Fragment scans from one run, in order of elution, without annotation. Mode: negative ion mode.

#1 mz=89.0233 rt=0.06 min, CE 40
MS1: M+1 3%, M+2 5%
strong (>30%): 89.0234 59.0127
medium (5-30%): 62.5693

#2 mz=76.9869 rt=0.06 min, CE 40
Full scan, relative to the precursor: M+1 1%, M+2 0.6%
strong (>30%): 59.9841
medium (5-30%): 74.8438

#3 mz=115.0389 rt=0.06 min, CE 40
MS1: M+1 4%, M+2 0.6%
strong (>30%): 115.0389 71.0490
medium (5-30%): 69.0751 63.9425

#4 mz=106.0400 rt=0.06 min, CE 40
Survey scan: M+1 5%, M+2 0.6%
strong (>30%): 106.0401
medium (5-30%): 65.0133 59.7261 51.3073

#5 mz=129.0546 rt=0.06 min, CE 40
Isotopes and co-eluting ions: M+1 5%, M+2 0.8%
strong (>30%): 129.0545 82.9438 59.0127 57.0333
medium (5-30%): 69.0645

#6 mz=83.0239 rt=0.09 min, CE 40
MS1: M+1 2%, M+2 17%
strong (>30%): 83.0238

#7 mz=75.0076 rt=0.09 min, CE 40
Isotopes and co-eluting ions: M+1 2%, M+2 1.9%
strong (>30%): 75.0076 72.9272 50.6943

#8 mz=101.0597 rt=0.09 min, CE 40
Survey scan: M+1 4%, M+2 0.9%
strong (>30%): 101.0598 93.4059 68.3335 60.8319 58.6326 55.8239

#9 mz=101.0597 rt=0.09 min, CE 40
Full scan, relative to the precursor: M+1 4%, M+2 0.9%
strong (>30%): 59.0126
medium (5-30%): 88.3855 59.3469

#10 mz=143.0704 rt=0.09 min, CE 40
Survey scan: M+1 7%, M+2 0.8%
strong (>30%): 143.0701 133.8886 99.0801

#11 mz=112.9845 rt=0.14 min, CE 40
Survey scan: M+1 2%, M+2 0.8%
strong (>30%): 68.9946
medium (5-30%): 80.1152 78.2645 77.7854 74.2276 68.7746 56.5668 54.8124

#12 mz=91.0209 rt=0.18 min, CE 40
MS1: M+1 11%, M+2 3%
strong (>30%): 74.9896
medium (5-30%): 91.0212 59.9662 59.0127

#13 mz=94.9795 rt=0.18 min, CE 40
strong (>30%): 94.9795 76.9689
weak (<5%): 73.4016 55.7725 51.1047

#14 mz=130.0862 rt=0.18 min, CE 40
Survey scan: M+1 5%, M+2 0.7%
strong (>30%): 130.0864
medium (5-30%): 98.4850 65.2847 63.1847

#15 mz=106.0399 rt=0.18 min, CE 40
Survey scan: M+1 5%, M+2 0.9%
strong (>30%): 65.0133
medium (5-30%): 66.5101 66.0088 61.2469 58.1112

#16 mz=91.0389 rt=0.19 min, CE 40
strong (>30%): 74.9896
medium (5-30%): 75.9611 59.9662 59.0128

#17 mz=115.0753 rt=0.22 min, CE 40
strong (>30%): 115.0756 71.0490
medium (5-30%): 111.7004 93.3187 69.8391 63.8790

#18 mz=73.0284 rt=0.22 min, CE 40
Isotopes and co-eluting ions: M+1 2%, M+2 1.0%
strong (>30%): 64.7266

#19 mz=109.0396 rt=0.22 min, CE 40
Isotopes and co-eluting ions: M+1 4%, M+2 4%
strong (>30%): 109.0395 67.0289
medium (5-30%): 96.1998 56.3625

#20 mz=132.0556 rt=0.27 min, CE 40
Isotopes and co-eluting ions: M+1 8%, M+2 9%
strong (>30%): 132.0556 91.0289 86.0126 67.0291 65.0132

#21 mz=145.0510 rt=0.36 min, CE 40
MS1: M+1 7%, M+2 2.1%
strong (>30%): 133.8859 118.0402 57.0361 52.0271

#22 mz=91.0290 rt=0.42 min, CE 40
strong (>30%): 74.9896
medium (5-30%): 91.0290 80.0176 75.9610 59.9661 50.0025

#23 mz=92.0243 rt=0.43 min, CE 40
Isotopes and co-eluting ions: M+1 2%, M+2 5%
strong (>30%): 65.0134
medium (5-30%): 78.2966 65.0098 63.6084 56.1130

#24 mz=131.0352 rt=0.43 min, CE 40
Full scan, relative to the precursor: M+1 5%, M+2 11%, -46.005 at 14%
strong (>30%): 131.0351 89.0134
medium (5-30%): 102.4428 78.2922 65.0133 62.6778

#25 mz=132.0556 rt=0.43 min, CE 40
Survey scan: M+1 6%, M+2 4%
strong (>30%): 114.2392 105.6837 65.0132

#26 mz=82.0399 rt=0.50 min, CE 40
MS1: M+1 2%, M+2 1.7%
strong (>30%): 73.1536

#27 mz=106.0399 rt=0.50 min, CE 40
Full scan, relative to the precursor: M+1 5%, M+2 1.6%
strong (>30%): 65.0133
medium (5-30%): 66.0085

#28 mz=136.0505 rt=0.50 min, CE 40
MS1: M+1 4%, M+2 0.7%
strong (>30%): 136.0510 94.0390 87.0230 84.0094 63.0716

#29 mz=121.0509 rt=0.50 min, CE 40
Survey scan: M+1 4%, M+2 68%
strong (>30%): 121.0511 110.6271 100.4097 94.3335 79.4116 51.0945

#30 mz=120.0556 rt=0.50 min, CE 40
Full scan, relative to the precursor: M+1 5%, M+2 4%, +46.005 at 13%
strong (>30%): 120.0555
medium (5-30%): 101.1163 95.0454 63.9632

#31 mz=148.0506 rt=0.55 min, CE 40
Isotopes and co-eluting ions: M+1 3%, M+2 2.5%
strong (>30%): 106.8843 91.1421 65.0131

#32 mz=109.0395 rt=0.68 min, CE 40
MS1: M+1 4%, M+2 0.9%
strong (>30%): 68.2027 64.6014 62.6777 56.5655

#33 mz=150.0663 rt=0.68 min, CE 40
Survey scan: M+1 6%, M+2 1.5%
strong (>30%): 150.0664 109.0399 108.0558 67.0291 57.0537 53.0512

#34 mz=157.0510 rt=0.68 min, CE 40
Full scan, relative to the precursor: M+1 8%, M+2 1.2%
strong (>30%): 157.0508 139.8605 130.0398 115.0288 65.0133 56.0572

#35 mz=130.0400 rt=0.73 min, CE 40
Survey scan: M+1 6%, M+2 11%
strong (>30%): 130.0399 72.9154 65.0134 64.9592

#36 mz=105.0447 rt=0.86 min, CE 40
strong (>30%): 105.0447 88.3882
medium (5-30%): 64.0182

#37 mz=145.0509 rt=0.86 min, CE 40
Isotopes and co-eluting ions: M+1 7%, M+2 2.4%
strong (>30%): 133.8852 109.2022 100.5640 91.1940 85.0159 64.5298 52.7543

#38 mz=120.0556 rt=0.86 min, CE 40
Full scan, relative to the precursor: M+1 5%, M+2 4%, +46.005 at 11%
strong (>30%): 64.9000 60.8193 51.9489

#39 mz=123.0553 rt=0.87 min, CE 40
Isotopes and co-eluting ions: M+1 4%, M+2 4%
strong (>30%): 123.0554 81.0447 78.2992 78.2946 62.6802

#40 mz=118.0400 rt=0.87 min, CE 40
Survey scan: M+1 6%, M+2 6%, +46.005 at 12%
strong (>30%): 118.0396 84.0209 77.0014 65.0132

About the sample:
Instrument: Thermo Q Exactive Orbitrap
Run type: medium control
Material: DMEM with 10% fetal bovine serum
Run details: chromatography: HILIC; SeQuant ZIC-pHILIC 5um polymer, 150x2.1mm; group: VEH
Study: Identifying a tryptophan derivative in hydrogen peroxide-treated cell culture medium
